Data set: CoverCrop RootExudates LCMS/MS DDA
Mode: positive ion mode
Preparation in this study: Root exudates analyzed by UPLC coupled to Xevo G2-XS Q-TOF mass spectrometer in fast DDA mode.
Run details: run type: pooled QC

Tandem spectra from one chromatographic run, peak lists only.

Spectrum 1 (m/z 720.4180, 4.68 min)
411.231 <100>
439.241 <91>
674.343 <77>

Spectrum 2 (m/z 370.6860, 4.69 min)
72.080 <15>
72.087 <6>
84.081 <15>
91.055 <7>
118.066 <26>
129.104 <7>
130.091 <10>
133.102 <8>
146.060 <100>
147.064 <6>
147.118 <6>
173.095 <7>
222.187 <16>
245.129 <8>

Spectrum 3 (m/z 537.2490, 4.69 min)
70.065 <12>
248.130 <15>
265.156 <9>
279.133 <16>
345.181 <100>
346.186 <19>
362.207 <75>
363.214 <16>
381.179 <6>
412.225 <5>
492.246 <7>
509.275 <13>
520.244 <13>
537.244 <17>

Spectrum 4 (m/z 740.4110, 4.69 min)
146.061 <13>
268.194 <5>
292.167 <11>
473.241 <24>
474.248 <6>
559.349 <100>
560.353 <23>
722.359 <41>
723.370 <13>

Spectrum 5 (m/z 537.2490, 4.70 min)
70.063 <9>
70.069 <7>
248.127 <14>
265.157 <10>
279.136 <15>
345.182 <100>
346.186 <15>
362.208 <71>
363.213 <14>
381.178 <4>
464.270 <4>
492.248 <11>
509.278 <14>
520.245 <15>

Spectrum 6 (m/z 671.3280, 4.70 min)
120.081 <54>
133.070 <7>
146.060 <30>
146.069 <13>
222.150 <16>
240.162 <35>
251.105 <100>
252.109 <16>
265.120 <23>
367.199 <7>
432.181 <8>
472.250 <7>
490.256 <36>
490.279 <10>

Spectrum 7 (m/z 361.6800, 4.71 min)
72.082 <15>
84.082 <22>
91.055 <10>
118.063 <16>
118.071 <6>
130.087 <7>
136.073 <7>
146.060 <100>
147.069 <7>
147.117 <6>
173.091 <6>
222.184 <11>
280.152 <6>
292.166 <6>

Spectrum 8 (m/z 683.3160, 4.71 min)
120.082 <23>
146.061 <19>
192.140 <12>
220.133 <50>
221.137 <5>
247.109 <7>
265.119 <100>
266.123 <9>
466.236 <4>
484.245 <44>
485.250 <11>

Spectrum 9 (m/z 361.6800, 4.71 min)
72.079 <13>
84.078 <9>
105.072 <8>
118.066 <48>
120.084 <8>
123.044 <10>
130.087 <12>
138.094 <17>
146.062 <100>
147.064 <10>
147.113 <15>
173.088 <11>
218.133 <9>
280.158 <18>

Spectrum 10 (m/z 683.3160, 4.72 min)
120.081 <24>
146.060 <21>
192.139 <15>
220.133 <50>
247.109 <8>
265.119 <100>
266.118 <5>
466.239 <6>
484.244 <48>
485.245 <11>
683.320 <4>

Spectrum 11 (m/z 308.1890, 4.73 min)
107.073 <4>
123.067 <9>
136.076 <7>
136.112 <9>
148.115 <5>
162.130 <5>
176.145 <4>
272.203 <25>
290.212 <100>
291.214 <9>
291.224 <7>

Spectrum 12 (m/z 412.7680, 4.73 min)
100.109 <6>
114.092 <100>
131.120 <5>
196.133 <17>
209.165 <8>
210.150 <17>
213.161 <9>
227.176 <14>
228.162 <25>
252.195 <6>
268.214 <10>
323.239 <6>
340.261 <5>
367.210 <4>

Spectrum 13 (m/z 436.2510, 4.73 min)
322.247 <100>
323.250 <13>

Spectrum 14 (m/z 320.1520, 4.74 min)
90.056 <48>
93.070 <45>
100.085 <76>
112.110 <100>
114.090 <42>
130.083 <54>
136.076 <74>
158.100 <46>
192.120 <56>
193.135 <54>
200.124 <54>
208.134 <40>
302.177 <65>
303.223 <41>

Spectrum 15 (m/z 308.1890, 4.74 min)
107.081 <8>
120.083 <6>
121.105 <9>
123.072 <12>
131.089 <5>
132.084 <8>
146.101 <8>
148.119 <5>
165.071 <5>
253.100 <7>
272.201 <22>
290.211 <100>
290.225 <19>
291.210 <15>

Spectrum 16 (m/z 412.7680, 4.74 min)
96.080 <4>
114.092 <100>
196.133 <14>
196.170 <6>
213.196 <4>
220.192 <4>
227.178 <10>
228.162 <16>
228.177 <4>
268.213 <4>
323.234 <7>
340.263 <5>
341.239 <6>

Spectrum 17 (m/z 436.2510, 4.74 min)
322.247 <100>
323.248 <12>

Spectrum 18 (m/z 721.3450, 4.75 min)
129.104 <3>
138.094 <3>
311.142 <3>
411.223 <5>
411.235 <2>
439.235 <1>
527.298 <1>
556.274 <1>
602.298 <1>
602.317 <2>
647.912 <1>
675.353 <1>
703.333 <2>
721.355 <100>

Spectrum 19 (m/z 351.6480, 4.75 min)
84.082 <10>
103.056 <51>
118.067 <6>
130.087 <9>
131.048 <100>
132.053 <10>
146.061 <27>
147.112 <8>
200.104 <7>
245.127 <10>
290.206 <7>
291.218 <9>
311.188 <7>
333.251 <8>

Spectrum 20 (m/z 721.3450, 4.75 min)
138.092 <2>
311.140 <5>
394.213 <2>
411.220 <3>
411.241 <1>
439.247 <2>
506.186 <1>
557.292 <1>
602.286 <2>
602.304 <1>
627.306 <2>
703.361 <1>
704.826 <1>
721.356 <100>

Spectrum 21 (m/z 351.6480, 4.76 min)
84.082 <7>
103.055 <42>
118.066 <10>
129.102 <5>
131.050 <100>
146.057 <10>
146.065 <16>
160.119 <4>
200.112 <5>
245.132 <5>
246.129 <4>
290.209 <6>
291.213 <7>
334.179 <5>

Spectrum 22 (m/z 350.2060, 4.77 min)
72.086 <16>
103.056 <31>
114.090 <13>
120.079 <10>
126.104 <11>
131.049 <100>
138.098 <10>
146.059 <13>
147.110 <11>
173.099 <11>
182.068 <10>
182.163 <16>
231.138 <10>
290.213 <55>

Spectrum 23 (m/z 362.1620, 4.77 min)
110.095 <50>
132.096 <48>
177.109 <53>
184.092 <52>
198.105 <52>
199.180 <48>
205.095 <49>
207.097 <63>
210.117 <46>
210.152 <53>
233.131 <75>
272.202 <64>
275.113 <100>
344.238 <62>

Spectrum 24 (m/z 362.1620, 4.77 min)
114.089 <90>
114.095 <74>
131.096 <54>
141.056 <45>
141.094 <48>
148.090 <45>
208.987 <45>
234.080 <68>
281.165 <100>
302.193 <74>
303.208 <48>
321.135 <41>
326.220 <43>
344.235 <45>

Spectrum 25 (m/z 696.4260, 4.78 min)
89.059 <30>
131.073 <7>
133.086 <100>
175.098 <7>
177.113 <47>
219.123 <4>
221.133 <6>
221.143 <5>
265.168 <6>
309.190 <5>
397.247 <4>
679.412 <43>
680.413 <6>
680.440 <5>

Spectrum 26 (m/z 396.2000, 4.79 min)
112.108 <16>
114.093 <24>
121.103 <18>
132.108 <16>
153.102 <35>
162.054 <44>
162.064 <34>
195.086 <27>
247.177 <87>
272.146 <100>
314.151 <79>
354.209 <19>
354.224 <54>
355.229 <19>

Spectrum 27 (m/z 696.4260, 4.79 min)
89.060 <25>
131.071 <8>
133.087 <100>
175.098 <8>
177.112 <38>
177.121 <9>
221.136 <7>
265.167 <5>
309.193 <5>
679.410 <40>
680.413 <12>

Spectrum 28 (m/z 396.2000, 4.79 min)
138.095 <63>
165.062 <45>
165.101 <64>
220.179 <55>
247.178 <100>
247.189 <34>
255.120 <33>
272.138 <38>
293.199 <32>
314.139 <28>
314.152 <73>
314.168 <33>
335.131 <30>
354.226 <44>

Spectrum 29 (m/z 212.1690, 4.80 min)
55.054 <12>
67.055 <29>
67.060 <12>
83.086 <13>
93.076 <17>
95.086 <94>
112.113 <16>
130.121 <41>
170.098 <18>
182.096 <18>
184.113 <17>
196.112 <100>
197.114 <23>
210.128 <22>

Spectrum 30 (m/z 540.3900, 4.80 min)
114.090 <49>
114.096 <21>
210.146 <22>
241.153 <18>
283.241 <26>
300.263 <24>
340.261 <73>
341.240 <39>
341.253 <35>
357.286 <21>
410.301 <43>
413.349 <27>
523.386 <100>
524.396 <30>

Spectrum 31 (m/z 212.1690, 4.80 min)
55.059 <13>
67.053 <14>
71.052 <21>
83.086 <31>
93.069 <23>
95.087 <75>
130.123 <100>
131.128 <17>
170.098 <15>
182.096 <24>
182.106 <20>
196.111 <75>
197.118 <35>
210.128 <21>

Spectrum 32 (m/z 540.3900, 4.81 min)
114.092 <54>
210.146 <29>
241.157 <34>
266.213 <20>
300.270 <35>
339.283 <23>
340.257 <36>
341.245 <70>
392.291 <38>
396.318 <15>
410.302 <48>
413.346 <24>
522.402 <28>
523.388 <100>

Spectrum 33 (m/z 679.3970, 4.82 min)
87.047 <20>
89.061 <69>
99.052 <20>
131.067 <16>
131.074 <19>
133.079 <22>
133.086 <100>
177.112 <37>
177.121 <23>
265.160 <15>
448.793 <17>
581.731 <18>
629.428 <19>
649.302 <32>

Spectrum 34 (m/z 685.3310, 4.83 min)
120.081 <23>
146.061 <20>
222.148 <10>
240.159 <15>
247.110 <7>
265.118 <100>
266.120 <7>
486.263 <13>
504.269 <49>
505.275 <8>

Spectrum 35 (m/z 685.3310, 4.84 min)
120.081 <25>
146.061 <21>
222.150 <9>
240.161 <20>
247.108 <6>
265.118 <100>
266.125 <8>
486.263 <12>
504.270 <50>
505.273 <11>

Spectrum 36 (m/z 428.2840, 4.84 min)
114.091 <100>
166.123 <8>
184.133 <9>
227.175 <8>
228.160 <50>
229.163 <4>
245.187 <11>
279.207 <11>

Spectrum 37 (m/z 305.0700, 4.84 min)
82.078 <6>
114.090 <6>
152.041 <7>
173.136 <7>
175.101 <6>
177.120 <12>
178.118 <7>
217.185 <14>
222.153 <6>
223.092 <6>
223.146 <12>
247.059 <6>
265.140 <7>
288.198 <100>

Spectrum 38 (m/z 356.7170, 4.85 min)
100.111 <6>
111.044 <4>
114.091 <100>
115.098 <10>
141.118 <5>
148.122 <10>
155.131 <10>
196.170 <8>
213.197 <9>
228.162 <11>
326.280 <7>
326.295 <5>

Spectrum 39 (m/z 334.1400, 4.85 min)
91.055 <9>
103.055 <16>
105.070 <11>
118.065 <10>
120.082 <100>
121.083 <8>
123.048 <8>
133.098 <6>
133.104 <11>
136.081 <6>
146.059 <12>
146.099 <7>
156.082 <6>
165.055 <6>

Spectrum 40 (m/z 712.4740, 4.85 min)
228.161 <19>
247.128 <6>
341.241 <19>
358.278 <15>
454.331 <22>
455.326 <5>
468.306 <7>
471.354 <16>
566.428 <7>
567.416 <19>
581.393 <29>
603.207 <6>
694.476 <100>
695.475 <44>

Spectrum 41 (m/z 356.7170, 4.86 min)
96.080 <5>
100.115 <6>
114.092 <100>
126.091 <6>
148.124 <19>
155.128 <7>
196.171 <17>
210.149 <15>
213.196 <12>
227.175 <5>
228.159 <6>
309.262 <5>
323.236 <5>
326.281 <9>

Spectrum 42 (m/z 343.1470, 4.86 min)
91.056 <6>
103.055 <15>
105.070 <9>
118.069 <8>
120.081 <100>
121.086 <7>
123.043 <6>
133.101 <14>
136.074 <6>
146.059 <12>
146.097 <6>
147.046 <5>
151.111 <6>
194.156 <5>

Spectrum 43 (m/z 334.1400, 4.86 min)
74.062 <5>
99.059 <6>
103.055 <17>
105.071 <15>
118.065 <16>
120.081 <100>
121.084 <9>
123.045 <6>
133.100 <12>
133.110 <6>
136.077 <8>
146.060 <12>
165.056 <11>
194.153 <5>

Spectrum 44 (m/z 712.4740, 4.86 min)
228.158 <18>
341.243 <25>
355.226 <7>
358.276 <10>
450.291 <8>
454.325 <26>
454.339 <9>
468.305 <19>
471.351 <11>
567.424 <8>
581.392 <22>
694.478 <100>
695.471 <34>
695.492 <17>

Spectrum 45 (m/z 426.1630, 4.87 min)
105.071 <4>
114.091 <6>
123.120 <4>
147.117 <27>
165.129 <23>
236.169 <7>
254.175 <5>
266.215 <4>
267.160 <100>
268.164 <13>
285.164 <10>
285.175 <9>
310.199 <8>
319.132 <4>

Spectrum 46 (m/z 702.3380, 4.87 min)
131.052 <4>
146.061 <26>
147.110 <5>
202.121 <6>
230.119 <26>
292.167 <17>
292.178 <7>
473.241 <45>
474.234 <4>
474.256 <5>
521.275 <100>
522.282 <23>

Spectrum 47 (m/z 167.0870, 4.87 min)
77.043 <24>
80.050 <37>
82.055 <31>
82.063 <20>
84.962 <49>
91.057 <50>
94.067 <100>
95.061 <46>
96.065 <14>
122.071 <15>
127.055 <23>
139.125 <33>
141.078 <19>
152.064 <32>

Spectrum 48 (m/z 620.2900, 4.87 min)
129.102 <16>
138.090 <78>
138.101 <17>
146.061 <21>
166.085 <54>
285.159 <27>
310.180 <100>
311.132 <35>
311.150 <41>
311.181 <29>
312.144 <16>
336.162 <18>
440.233 <13>
576.402 <17>

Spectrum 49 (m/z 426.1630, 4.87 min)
114.088 <7>
114.094 <7>
147.116 <29>
147.123 <16>
165.129 <28>
226.147 <8>
236.159 <5>
236.173 <7>
267.160 <100>
268.165 <14>
285.170 <24>
310.209 <6>
347.125 <5>

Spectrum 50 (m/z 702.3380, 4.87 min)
146.060 <10>
147.118 <2>
202.120 <3>
230.118 <9>
274.154 <4>
292.165 <9>
473.243 <16>
474.242 <3>
521.275 <42>
522.281 <8>
702.349 <100>

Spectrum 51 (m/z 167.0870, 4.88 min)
77.041 <54>
79.055 <16>
80.052 <54>
81.054 <15>
82.055 <44>
82.062 <28>
82.069 <22>
84.963 <100>
91.057 <44>
95.062 <37>
95.074 <15>
97.075 <17>
127.055 <24>
139.124 <22>

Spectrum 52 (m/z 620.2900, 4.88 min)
138.092 <62>
274.147 <29>
310.175 <69>
310.188 <57>
311.129 <45>
311.140 <94>
312.144 <29>
312.157 <28>
336.159 <33>
369.217 <28>
455.235 <32>
576.408 <100>
576.432 <32>
577.416 <40>

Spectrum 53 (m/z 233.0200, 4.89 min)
69.045 <99>
83.087 <6>
151.123 <100>
152.127 <7>

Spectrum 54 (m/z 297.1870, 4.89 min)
83.087 <32>
88.042 <36>
98.025 <53>
100.114 <17>
126.129 <17>
142.124 <21>
169.135 <56>
170.118 <100>
180.104 <56>
180.139 <95>
198.148 <37>
215.141 <40>
237.200 <27>
251.213 <20>

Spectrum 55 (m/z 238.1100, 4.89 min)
93.072 <13>
95.052 <18>
96.085 <16>
99.021 <20>
109.063 <35>
109.071 <17>
110.073 <100>
119.086 <15>
128.064 <15>
137.079 <15>
138.066 <69>
139.043 <29>
146.096 <13>
151.113 <14>

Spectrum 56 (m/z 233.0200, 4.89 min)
69.045 <91>
151.123 <100>
152.129 <8>

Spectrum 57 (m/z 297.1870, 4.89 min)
83.087 <16>
98.025 <29>
100.116 <19>
126.128 <26>
142.122 <24>
156.101 <37>
169.135 <100>
170.119 <63>
180.109 <19>
180.134 <18>
180.141 <35>
198.149 <16>
215.140 <36>
251.213 <41>

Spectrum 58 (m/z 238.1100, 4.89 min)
91.056 <15>
93.072 <15>
105.068 <22>
109.067 <20>
109.107 <16>
110.073 <100>
112.073 <20>
123.117 <24>
131.084 <18>
138.070 <39>
151.109 <25>
154.080 <14>
179.111 <18>
200.007 <17>

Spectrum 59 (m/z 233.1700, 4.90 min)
69.045 <78>
151.124 <100>
152.127 <5>

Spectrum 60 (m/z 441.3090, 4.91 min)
100.113 <36>
114.092 <100>
184.167 <23>
184.180 <24>
209.176 <23>
210.152 <47>
228.160 <23>
297.248 <35>
311.242 <37>
314.280 <43>
339.276 <30>
341.229 <22>
341.253 <80>
424.317 <27>

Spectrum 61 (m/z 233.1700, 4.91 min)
69.045 <81>
151.123 <100>
152.128 <7>

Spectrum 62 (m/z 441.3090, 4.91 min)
100.113 <34>
114.092 <100>
128.108 <28>
184.163 <15>
210.144 <32>
210.154 <32>
213.196 <17>
228.159 <25>
228.170 <14>
297.249 <14>
311.235 <34>
314.284 <20>
323.236 <20>
341.249 <31>

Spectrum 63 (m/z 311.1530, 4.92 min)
88.047 <19>
95.086 <20>
97.068 <27>
136.074 <23>
147.113 <20>
182.085 <22>
198.128 <28>
224.155 <19>
230.119 <59>
232.135 <21>
237.117 <43>
253.138 <59>
253.150 <38>
293.169 <100>

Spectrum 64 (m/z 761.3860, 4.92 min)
761.394 <100>
761.513 <25>

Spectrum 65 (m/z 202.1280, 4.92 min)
158.096 <100>
159.102 <14>
172.111 <97>
173.119 <20>
186.129 <12>

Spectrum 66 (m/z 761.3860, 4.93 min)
761.393 <100>
761.515 <24>

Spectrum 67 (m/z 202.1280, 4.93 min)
105.070 <4>
158.097 <100>
159.104 <5>
172.112 <84>
173.118 <18>
186.125 <7>
186.134 <7>
187.136 <7>

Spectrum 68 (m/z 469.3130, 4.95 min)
114.092 <100>
196.170 <12>
209.173 <12>
210.147 <20>
220.187 <9>
227.174 <23>
228.157 <19>
268.215 <33>
268.715 <10>
323.232 <10>
324.755 <31>
325.258 <14>
333.270 <8>
453.349 <11>

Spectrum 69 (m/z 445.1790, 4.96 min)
114.090 <6>
192.161 <5>
196.165 <6>
215.134 <5>
223.105 <4>
251.101 <6>
333.080 <100>
334.088 <19>
400.089 <5>
427.263 <5>
428.178 <5>
428.258 <6>

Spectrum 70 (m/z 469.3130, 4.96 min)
114.091 <100>
196.171 <16>
209.165 <12>
210.150 <34>
228.159 <28>
268.215 <36>
268.716 <19>
322.252 <15>
323.240 <13>
324.759 <36>
325.260 <17>
341.247 <12>
435.333 <11>
436.322 <11>

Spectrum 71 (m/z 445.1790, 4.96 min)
96.086 <13>
108.049 <14>
114.092 <13>
120.082 <18>
128.108 <11>
174.145 <13>
197.172 <16>
213.202 <12>
279.077 <14>
305.164 <14>
314.217 <22>
333.079 <100>
336.151 <13>
401.179 <13>

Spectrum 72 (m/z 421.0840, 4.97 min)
149.024 <75>
171.004 <14>
207.064 <55>
207.075 <20>
229.049 <100>
265.104 <8>
291.105 <7>
305.097 <15>
305.113 <9>
310.239 <8>
327.661 <9>
363.073 <7>
363.196 <7>
403.208 <8>

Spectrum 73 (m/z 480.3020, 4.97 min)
114.091 <65>
114.099 <31>
279.209 <58>
279.706 <34>
286.200 <40>
294.704 <37>
322.251 <33>
342.734 <45>
351.248 <44>
351.742 <83>
352.240 <38>
407.793 <30>
408.286 <100>
408.782 <37>

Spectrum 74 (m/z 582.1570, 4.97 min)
215.058 <51>
221.031 <83>
243.012 <100>
249.017 <53>
259.076 <79>
275.044 <53>
283.046 <49>
303.039 <58>
306.045 <77>
346.039 <86>
363.079 <54>
395.084 <55>
435.132 <52>
498.566 <53>

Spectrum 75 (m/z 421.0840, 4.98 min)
114.091 <5>
114.097 <11>
149.020 <15>
149.027 <19>
171.004 <7>
171.017 <9>
185.137 <5>
207.067 <46>
215.053 <9>
229.049 <100>
305.101 <17>
305.138 <5>
322.198 <8>
332.199 <5>

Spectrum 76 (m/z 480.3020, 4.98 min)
114.090 <30>
114.097 <57>
279.209 <46>
294.715 <29>
295.204 <30>
351.250 <42>
351.744 <100>
352.246 <35>
407.787 <26>
408.279 <71>
408.292 <56>
408.781 <39>
437.232 <26>
480.309 <77>

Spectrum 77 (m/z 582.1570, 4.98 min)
145.064 <83>
221.024 <71>
227.184 <88>
230.178 <61>
249.022 <79>
259.075 <83>
282.113 <74>
326.050 <72>
384.280 <100>
395.106 <86>
419.179 <98>
564.232 <66>
565.251 <58>
573.397 <90>

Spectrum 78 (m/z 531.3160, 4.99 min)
89.060 <43>
90.060 <4>
99.077 <8>
99.083 <10>
133.086 <100>
134.088 <10>
143.105 <6>
151.098 <5>
177.113 <20>
231.165 <11>
239.153 <5>
368.259 <5>
383.188 <4>
470.231 <6>

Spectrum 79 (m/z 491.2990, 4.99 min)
114.090 <58>
147.117 <40>
174.145 <47>
174.152 <100>
177.094 <39>
192.162 <99>
268.215 <37>
320.258 <58>
388.269 <69>
404.296 <42>
427.300 <53>
460.796 <43>
473.247 <39>
473.800 <57>

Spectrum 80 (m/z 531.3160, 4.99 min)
89.061 <63>
99.080 <13>
114.094 <7>
133.088 <100>
143.107 <16>
177.107 <10>
177.116 <7>
187.134 <7>
195.120 <7>
242.148 <5>
337.212 <5>
371.099 <5>
416.181 <6>
460.320 <5>

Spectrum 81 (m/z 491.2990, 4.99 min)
114.090 <30>
136.082 <19>
146.124 <19>
174.152 <100>
192.153 <22>
192.164 <46>
210.151 <19>
274.722 <18>
305.154 <28>
333.150 <21>
371.746 <21>
373.207 <18>
427.305 <29>
474.278 <17>

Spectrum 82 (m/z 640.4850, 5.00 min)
184.076 <81>
207.068 <72>
365.189 <81>
500.288 <72>
520.329 <100>
526.824 <66>
530.197 <86>
538.044 <67>
554.373 <75>
571.894 <66>
588.714 <73>
618.942 <63>
622.493 <85>
625.310 <65>

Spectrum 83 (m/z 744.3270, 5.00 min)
156.077 <14>
376.162 <9>
726.325 <100>
727.328 <46>
744.336 <12>

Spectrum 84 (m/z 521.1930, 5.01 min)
110.072 <30>
146.062 <5>
156.077 <100>
157.078 <5>
203.082 <6>
376.165 <11>

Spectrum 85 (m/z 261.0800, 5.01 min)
91.059 <18>
107.055 <13>
130.070 <9>
173.113 <10>
178.084 <9>
179.040 <13>
184.134 <9>
199.030 <100>
199.039 <72>
199.093 <12>
204.141 <10>
216.152 <20>
217.040 <24>
246.114 <8>

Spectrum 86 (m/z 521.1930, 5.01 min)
110.072 <36>
146.061 <6>
156.077 <100>
203.082 <7>
376.159 <9>
376.174 <4>

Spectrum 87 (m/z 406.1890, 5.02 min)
114.089 <5>
149.104 <4>
307.148 <5>
307.159 <4>
324.126 <5>
347.183 <12>
347.202 <5>
365.194 <100>
366.198 <8>

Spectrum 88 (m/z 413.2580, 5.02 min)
114.091 <100>
114.099 <22>
155.135 <8>
196.173 <11>
209.168 <9>
210.151 <14>
219.167 <10>
228.156 <17>
254.231 <9>
268.216 <41>
268.714 <11>
322.248 <9>
323.237 <12>
326.284 <10>

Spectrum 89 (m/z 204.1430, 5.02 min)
132.080 <4>
134.097 <81>
135.102 <7>
146.096 <10>
147.105 <13>
160.112 <100>
161.117 <7>
174.127 <23>
174.139 <5>

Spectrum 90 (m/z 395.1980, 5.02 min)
89.059 <97>
99.061 <20>
100.115 <35>
114.085 <19>
114.092 <29>
133.081 <26>
133.090 <100>
149.026 <19>
166.091 <31>
177.110 <28>
335.162 <20>
377.156 <30>
377.186 <19>
395.199 <87>

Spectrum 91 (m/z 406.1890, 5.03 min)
114.090 <5>
196.172 <7>
207.162 <6>
234.038 <7>
236.148 <5>
307.155 <5>
310.850 <6>
343.314 <4>
347.180 <13>
347.199 <9>
365.194 <100>
365.208 <40>
366.197 <27>
389.196 <6>
